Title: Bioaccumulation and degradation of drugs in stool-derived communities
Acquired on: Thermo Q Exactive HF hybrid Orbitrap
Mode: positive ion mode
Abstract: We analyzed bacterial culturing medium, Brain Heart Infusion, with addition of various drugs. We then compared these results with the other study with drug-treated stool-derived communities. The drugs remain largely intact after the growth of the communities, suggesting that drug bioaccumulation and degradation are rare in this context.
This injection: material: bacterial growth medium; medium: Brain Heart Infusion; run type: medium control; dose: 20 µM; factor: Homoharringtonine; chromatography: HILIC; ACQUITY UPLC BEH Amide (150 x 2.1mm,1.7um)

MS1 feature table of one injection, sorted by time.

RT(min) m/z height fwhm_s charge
0.43 110.522 2.6e6 2 -
0.43 430.201 2.4e6 2 -
0.43 359.819 2.1e6 2 -
0.43 336.202 2.1e6 2 -
0.43 138.055 2.1e6 7 -
0.43 207.113 2.0e6 2 -
0.43 422.348 1.9e6 2 -
0.43 278.160 1.9e6 2 -
0.43 193.134 1.9e6 2 -
0.43 558.233 1.9e6 2 1
0.43 261.160 1.9e6 2 -
0.43 290.160 1.8e6 2 -
0.43 256.159 1.8e6 1 -
0.43 393.122 1.8e6 2 1
0.43 354.111 1.7e6 2 -
0.43 285.894 1.7e6 2 -
0.43 95.061 1.7e6 2 -
0.43 166.098 1.6e6 2 -
0.43 356.254 1.6e6 2 -
0.43 179.118 1.6e6 3 -
0.43 102.092 1.6e6 2 -
0.43 368.127 1.6e6 2 -
0.43 223.988 1.5e6 13 -
0.43 324.202 1.4e6 2 -
0.43 168.102 1.4e6 7 -
0.43 196.097 1.3e6 8 -
0.43 102.055 1.3e6 2 -
0.43 253.155 1.3e6 2 -
0.43 227.154 1.3e6 2 -
0.43 241.170 1.3e6 2 -
0.43 209.129 1.3e6 10 -
0.43 140.071 1.2e6 3 -
0.43 230.118 1.2e6 2 -
0.43 342.181 1.2e6 2 -
0.43 182.118 1.2e6 3 -
0.43 274.274 1.2e6 2 -
0.43 130.159 1.2e6 2 -
0.43 247.144 1.1e6 2 -
0.43 136.076 1.1e6 3 -
0.43 112.018 1.1e6 6 -
